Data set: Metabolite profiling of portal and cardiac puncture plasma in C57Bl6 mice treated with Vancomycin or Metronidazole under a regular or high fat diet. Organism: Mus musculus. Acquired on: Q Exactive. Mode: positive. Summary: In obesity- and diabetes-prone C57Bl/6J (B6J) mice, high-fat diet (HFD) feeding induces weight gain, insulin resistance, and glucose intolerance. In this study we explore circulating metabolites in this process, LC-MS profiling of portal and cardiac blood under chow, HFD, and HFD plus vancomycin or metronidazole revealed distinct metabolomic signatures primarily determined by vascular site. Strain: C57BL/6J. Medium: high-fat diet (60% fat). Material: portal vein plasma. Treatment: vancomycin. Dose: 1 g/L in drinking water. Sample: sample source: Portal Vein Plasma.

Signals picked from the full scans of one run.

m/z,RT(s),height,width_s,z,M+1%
561.293,462,3.2e5,2,-,-
462.763,462,3.1e5,3,-,-
696.672,462,2.2e5,3,-,-
796.607,462,1.8e5,3,-,-
542.729,463,3.0e6,3,-,-
544.726,463,1.4e6,3,1,11
294.841,463,9.7e5,3,-,-
710.648,463,5.4e5,2,-,-
628.686,463,5.3e5,2,-,-
126.920,463,4.4e5,2,-,-
210.881,463,3.9e5,3,-,-
612.712,463,3.5e5,3,-,-
586.324,463,2.7e5,4,-,-
642.252,463,1.7e6,3,1,39
690.250,463,3.6e5,4,1,38
730.244,463,2.1e6,3,1,30
726.212,463,6.7e5,3,1,25
715.272,463,1.8e5,5,-,-
71.808,463,1.8e5,3,-,-
126.920,463,3.6e5,2,-,-
86.096,464,1.5e6,2,1,4
254.159,464,2.4e5,3,-,-
207.206,464,2.3e5,5,-,-
618.252,464,8.2e5,3,1,26
714.269,464,5.5e5,4,-,-
750.210,464,3.2e5,3,1,17
649.284,464,2.6e5,3,-,-
506.355,464,2.6e5,3,-,-
710.238,464,2.3e5,3,-,-
447.858,464,1.8e5,2,-,-
630.309,464,1.0e6,5,1,35
363.897,464,4.5e5,3,-,-
798.230,464,2.5e5,3,-,-
131.090,465,3.1e5,4,-,-
584.307,465,1.3e6,3,1,32
666.252,465,1.1e6,4,1,33
279.937,465,5.8e5,3,-,-
345.887,465,2.5e5,2,-,-
702.212,465,2.1e5,3,-,-
431.884,465,1.7e5,2,-,-
130.122,465,3.1e5,6,-,-
556.276,465,2.6e5,4,-,-
130.085,465,2.2e5,2,-,-
263.924,465,1.8e5,2,-,-
223.971,465,1.2e6,3,1,5
247.127,465,2.9e5,3,-,-
261.926,466,6.3e5,3,-,-
650.278,466,4.6e5,3,1,28
347.923,466,4.2e5,3,-,-
245.952,466,3.7e5,3,-,-
263.963,466,2.7e5,3,-,-
728.227,466,2.0e5,2,-,-
329.913,466,1.9e5,3,-,-
644.269,466,7.0e5,3,1,37
179.981,466,2.5e5,4,-,-
719.334,466,1.7e5,3,-,-
102.127,466,1.9e6,4,-,-
102.054,466,1.5e6,2,1,3
566.317,466,1.5e6,3,1,33
628.294,466,4.7e5,3,-,-
712.254,466,1.7e5,2,-,-
180.002,466,1.5e6,3,1,5
130.049,466,1.4e6,3,1,10
207.997,466,6.3e5,3,-,-
121.068,466,4.4e5,3,-,-
84.044,466,2.6e5,3,-,-
104.070,467,8.0e5,3,-,-
158.921,467,4.1e5,4,-,-
331.949,467,2.0e5,1,-,-
151.096,467,1.7e5,2,-,-
548.309,467,1.4e6,3,1,29
192.023,467,1.7e5,2,-,-
399.243,467,1.6e5,2,-,-
164.028,467,2.5e5,3,-,-
629.297,467,1.7e5,2,-,-
188.067,467,6.9e5,3,-,-
532.335,467,3.0e5,3,1,28
532.277,467,3.0e5,3,-,-
282.117,467,2.5e5,3,-,-
580.276,467,2.1e5,2,-,-
114.091,467,1.7e5,5,-,-
242.924,468,2.4e5,3,-,-
145.169,468,1.9e5,5,-,-
626.278,468,5.0e5,4,1,41
130.086,468,3.9e5,5,-,-
376.205,468,1.9e5,3,2,44
181.961,469,4.7e5,3,-,-
610.304,469,3.0e5,3,-,-
172.093,469,3.9e5,3,-,-
144.981,469,1.8e5,4,-,-
165.987,469,6.8e5,4,-,-
86.096,470,9.5e5,6,-,-
510.389,470,4.5e5,4,1,31
130.082,470,1.9e5,5,-,-
560.289,470,8.1e5,3,1,31
602.279,470,6.7e5,7,1,35
508.337,470,5.8e5,4,1,32
777.980,470,1.9e5,3,2,121
88.039,470,3.6e5,3,-,-
118.064,470,2.2e5,8,-,-
423.272,470,2.0e5,3,2,58
270.579,470,1.9e5,1,-,-
246.168,470,6.0e5,5,-,-
502.326,470,4.8e5,2,-,-
128.106,470,1.8e5,5,-,-
124.333,470,1.8e5,3,-,-
124.082,471,7.9e5,4,-,-
478.326,471,6.4e5,3,-,-
465.283,471,5.4e5,5,-,-
180.086,471,1.7e5,2,-,-
116.106,471,2.3e5,2,-,-
599.435,471,1.7e5,3,-,-
499.345,471,1.9e6,4,1,11
150.013,471,3.1e5,5,-,-
765.980,471,2.4e5,3,2,94
540.363,472,1.0e6,3,-,-
586.305,472,7.6e5,7,1,35
479.329,472,1.9e5,3,-,-
465.784,472,2.6e5,2,-,-
541.366,473,2.9e5,3,-,-
245.148,473,2.0e5,3,-,-
116.106,473,3.3e5,3,-,-
102.127,473,2.1e6,7,-,-
508.373,473,9.1e5,4,1,31
478.326,473,3.1e5,1,-,-
120.101,473,1.4e6,2,1,5
90.976,473,4.8e5,9,-,-
90.054,474,7.9e5,1,-,-
120.101,474,1.3e6,2,1,6
106.950,474,1.7e5,4,-,-
482.322,475,1.4e6,4,1,25
189.051,475,1.7e5,14,-,-
146.117,475,1.7e5,4,-,-
102.127,475,2.7e6,2,-,-
146.980,475,2.0e5,28,-,-
84.911,475,1.8e5,5,-,-
532.277,476,1.3e6,4,1,27
516.303,476,9.8e5,4,1,25
520.278,476,4.1e5,3,1,26
202.118,476,1.6e6,6,-,-
629.346,476,6.0e5,4,1,33
504.303,476,3.6e5,3,1,27
627.331,476,2.4e5,3,1,25
645.320,477,2.0e5,3,1,32
91.058,477,1.0e6,1,-,-
118.086,477,4.3e5,5,-,-
421.257,477,2.1e5,5,1,17
646.120,477,2.0e5,2,1,22
142.947,477,1.9e5,10,-,-
149.992,477,1.9e6,4,1,4
520.314,477,1.1e6,3,1,24
372.049,477,7.1e5,2,1,9
313.034,477,7.0e5,3,-,-
329.007,477,5.7e5,3,1,9
261.021,477,3.7e5,3,-,-
522.354,477,2.7e5,6,-,-
758.562,477,2.4e5,6,-,-
578.134,477,2.3e5,3,1,23
492.306,477,1.8e5,4,1,29
131.081,477,1.7e5,3,-,-
356.075,477,1.6e6,3,1,9
165.966,477,8.9e5,3,1,4
615.367,477,4.3e5,3,1,41
348.068,477,3.9e5,5,1,12
562.323,477,3.4e5,5,1,34
467.105,477,2.6e5,3,1,15
535.093,477,2.0e5,3,1,9
504.340,478,1.6e6,3,1,24
91.058,478,1.2e6,2,1,12
245.047,478,7.3e5,3,1,9
546.350,478,3.5e5,4,1,35
786.593,478,2.0e5,10,1,59
572.326,478,1.7e5,3,1,34
601.316,478,2.2e5,2,1,30
490.288,478,1.0e6,3,1,25
468.306,479,2.0e6,3,1,24
131.117,479,1.8e6,2,-,-
506.262,479,7.8e5,3,1,25
550.288,479,3.3e5,3,1,29
512.332,479,7.1e5,3,1,27
534.314,479,3.7e5,3,1,26
102.127,480,2.5e6,13,-,-
474.288,480,3.4e5,6,2,49
131.117,480,2.4e6,2,1,7
355.279,480,1.2e6,4,1,16
118.060,480,2.1e5,3,-,-
445.285,480,2.1e5,5,2,42
487.296,480,4.5e5,5,2,44
126.091,481,3.4e5,2,-,-
214.084,481,1.8e5,6,-,-
106.086,481,3.2e5,4,-,-
114.091,482,1.5e6,4,1,7
304.173,482,5.7e5,5,1,15
100.112,482,2.1e5,21,-,-
171.185,482,8.7e5,86,-,-
126.091,482,5.9e5,2,1,7
139.122,482,4.1e5,41,-,-
143.117,483,9.8e5,4,1,6
254.135,483,4.1e5,2,1,11
173.200,483,3.8e5,26,-,-
270.108,483,3.1e5,2,1,13
552.808,483,2.1e5,3,2,71
233.677,483,1.8e5,3,-,-
167.633,483,1.8e5,3,-,-
334.258,483,6.1e5,3,1,17
429.243,483,2.2e5,4,1,25
120.003,483,3.5e5,1,-,-
103.130,483,2.0e5,20,-,-
76.039,484,2.3e6,1,-,-
541.817,484,2.0e5,4,1,23
134.044,484,9.3e5,7,1,5
534.293,484,7.3e5,3,1,28
192.998,484,4.1e5,2,-,-
558.291,484,2.9e5,3,1,25
204.675,484,2.5e5,3,2,24
519.322,484,2.5e5,3,-,-
418.294,484,2.3e5,3,2,40
177.024,484,4.6e5,2,-,-
542.319,484,3.7e5,4,1,30
154.047,484,2.7e5,2,-,-
562.323,484,2.5e5,3,1,31
116.034,484,2.1e5,4,-,-
546.351,485,2.9e5,4,1,37
120.003,485,5.8e5,3,-,-
87.055,485,3.5e5,4,-,-
354.137,485,2.9e5,3,-,-
358.206,485,1.9e5,3,-,-
152.067,485,4.1e5,3,-,-
171.148,485,1.2e6,8,-,-
421.039,485,7.0e5,3,1,14
259.091,485,6.8e5,2,1,14
383.962,485,4.7e5,6,1,16
213.037,485,2.8e5,3,-,-
478.060,485,2.6e5,3,1,19
131.089,486,8.1e5,3,1,7
427.300,486,3.4e5,6,-,-
443.270,486,2.2e5,4,-,-
84.080,486,1.9e5,3,-,-
175.082,486,1.5e6,2,1,6
302.017,486,8.8e5,6,-,-
233.075,486,5.4e5,11,-,-
271.031,486,1.9e5,2,-,-
367.989,486,2.0e6,6,1,11
147.076,486,1.5e6,1,-,-
344.012,486,1.2e6,6,1,12
146.080,486,4.0e5,3,-,-
391.064,486,2.1e5,6,-,-
90.054,487,1.0e6,3,-,-
389.970,487,2.9e5,6,-,-
323.999,487,1.9e5,6,-,-
347.010,488,2.2e6,6,1,15
171.148,488,1.3e6,12,-,-
496.301,488,6.7e5,10,-,-
345.137,488,1.0e6,3,1,14
76.075,488,2.8e6,1,-,-
182.984,489,6.6e5,14,-,-
496.803,489,3.2e5,6,2,36
84.044,489,2.4e5,2,-,-
116.070,489,6.3e5,1,-,-
239.147,489,2.2e5,20,-,-
151.143,489,1.3e6,2,1,8
418.294,490,1.8e5,3,2,61
467.298,490,1.7e5,5,2,40
509.309,490,3.0e5,4,1,37
173.077,490,2.8e5,15,-,-
514.058,490,2.7e5,3,-,-
492.076,491,1.2e6,4,1,23
203.113,491,1.8e5,3,-,-
101.070,491,1.6e6,2,-,-
272.206,491,3.4e5,4,-,-
467.230,491,2.0e5,2,2,55
302.157,491,4.0e5,4,-,-
127.049,491,3.8e5,4,-,-
126.054,491,2.2e5,34,-,-
193.057,491,1.8e5,3,-,-
167.021,492,1.8e6,5,1,8
638.142,492,2.9e5,3,1,40
242.021,492,2.4e5,4,-,-
148.073,492,1.7e6,4,1,5
488.164,492,1.5e6,4,1,24
315.125,492,1.0e6,5,1,13
170.055,492,4.7e5,5,-,-
153.034,492,2.8e5,5,-,-
244.586,492,9.7e5,3,2,26
219.096,492,8.8e5,3,1,6
116.065,492,2.6e5,3,-,-
171.075,492,9.4e5,4,-,-
526.120,492,2.9e5,4,1,24
217.103,492,1.9e5,15,-,-
527.139,492,1.8e5,3,-,-
375.062,492,1.7e5,3,-,-
191.039,493,2.2e6,6,1,8
101.070,493,2.2e6,2,1,7
207.013,493,1.1e6,5,-,-
132.101,493,7.3e5,10,-,-
168.005,493,5.3e5,5,-,-
337.107,493,4.5e5,4,-,-
148.081,493,4.1e5,4,-,-
102.054,493,3.0e5,4,-,-
222.987,493,2.8e5,4,-,-
391.281,493,2.4e5,27,-,-
161.091,493,1.9e5,3,-,-
129.065,493,1.7e5,3,-,-
186.028,493,2.7e5,4,-,-
359.089,493,3.5e5,5,-,-
358.206,493,1.8e5,2,-,-
203.138,493,8.5e5,3,-,-
70.065,494,2.8e6,3,-,-
117.067,494,3.1e5,3,-,-
247.165,494,1.2e6,10,-,-
519.318,494,2.5e5,4,-,-
240.100,495,3.4e5,4,1,18
269.693,495,2.1e5,3,-,-
124.086,495,1.9e5,4,-,-
160.034,495,3.8e5,2,-,-
248.168,495,1.7e5,9,-,-
139.020,496,1.1e6,1,-,-
138.052,496,4.8e5,3,-,-
70.065,496,1.2e6,1,-,-
360.135,496,2.9e5,3,1,23
512.332,496,2.4e5,4,-,-
276.178,496,2.3e5,4,1,10
114.066,496,1.8e5,6,-,-
217.128,496,4.5e5,3,-,-
141.958,496,2.9e5,15,-,-
413.320,496,2.2e5,4,1,25
102.127,496,2.6e6,9,-,-
518.315,496,1.1e6,10,2,49
210.057,496,5.4e5,3,-,-
227.083,496,4.4e5,2,1,5
207.164,496,2.6e5,4,2,31
240.179,496,1.9e5,5,-,-
139.020,497,1.6e6,2,1,8
220.018,497,1.3e6,6,1,11
169.031,497,1.3e6,3,1,7
121.064,497,2.5e5,3,-,-
202.052,497,1.9e5,3,-,-
174.148,497,1.7e5,4,-,-
138.067,498,1.7e5,3,-,-
90.976,498,2.2e5,13,-,-
249.106,498,1.7e5,3,-,-
102.127,498,2.1e6,2,-,-
148.113,498,1.8e5,6,-,-
392.255,499,4.0e5,2,1,24
106.113,499,5.1e5,4,-,-
243.182,500,1.2e6,3,-,-
207.205,500,5.6e5,3,1,11
245.179,500,4.3e5,2,-,-
347.010,500,1.8e5,2,-,-
199.156,502,2.8e5,3,-,-
365.114,502,1.0e6,4,1,19
143.154,503,5.6e5,97,1,9
179.151,503,1.9e5,3,-,-
531.813,503,1.6e5,3,-,-
540.327,504,1.4e6,6,2,54
357.294,504,7.7e5,3,1,19
136.047,504,1.2e6,1,-,-
133.073,504,7.4e5,1,-,-
385.289,504,6.3e5,5,1,22
276.142,504,8.1e5,3,1,12
123.080,505,2.5e5,26,-,-
133.073,505,2.1e6,1,-,-
375.713,506,1.8e6,4,2,37
186.980,506,1.7e6,11,-,-
750.417,506,3.3e5,3,1,47
111.020,506,3.1e5,6,-,-
288.142,506,2.0e5,3,-,-
171.035,506,1.8e5,8,-,-
301.100,506,2.5e5,3,-,-
163.964,506,2.0e5,10,-,-
141.983,506,2.8e5,10,-,-
142.991,507,2.8e5,8,-,-
152.021,507,2.7e5,8,-,-
264.141,507,2.4e5,4,-,-
432.169,507,2.2e5,3,-,-
235.996,507,2.0e5,2,-,-
678.331,507,6.4e5,3,1,23
176.040,507,4.8e5,4,-,-
172.030,507,3.6e5,7,-,-
518.314,507,2.8e5,7,2,61
307.108,507,2.6e5,4,-,-
163.122,507,2.3e5,4,-,-
155.055,507,2.1e5,5,-,-
275.026,507,2.0e5,3,-,-
133.073,507,2.9e6,3,1,5
90.054,507,2.0e6,4,1,2
547.264,507,9.1e5,3,1,23
143.958,507,6.0e5,9,-,-
438.177,507,2.4e5,3,-,-
286.123,507,1.9e5,3,-,-
234.000,507,3.5e5,3,-,-
161.969,507,2.9e5,12,-,-
525.282,507,2.8e5,3,-,-
185.988,507,2.3e5,10,-,-
140.995,508,8.1e5,10,-,-
155.061,508,7.8e5,5,-,-
139.987,508,6.6e5,10,-,-
114.066,508,5.5e5,6,-,-
145.954,508,3.8e5,9,-,-
205.081,508,4.0e5,4,-,-
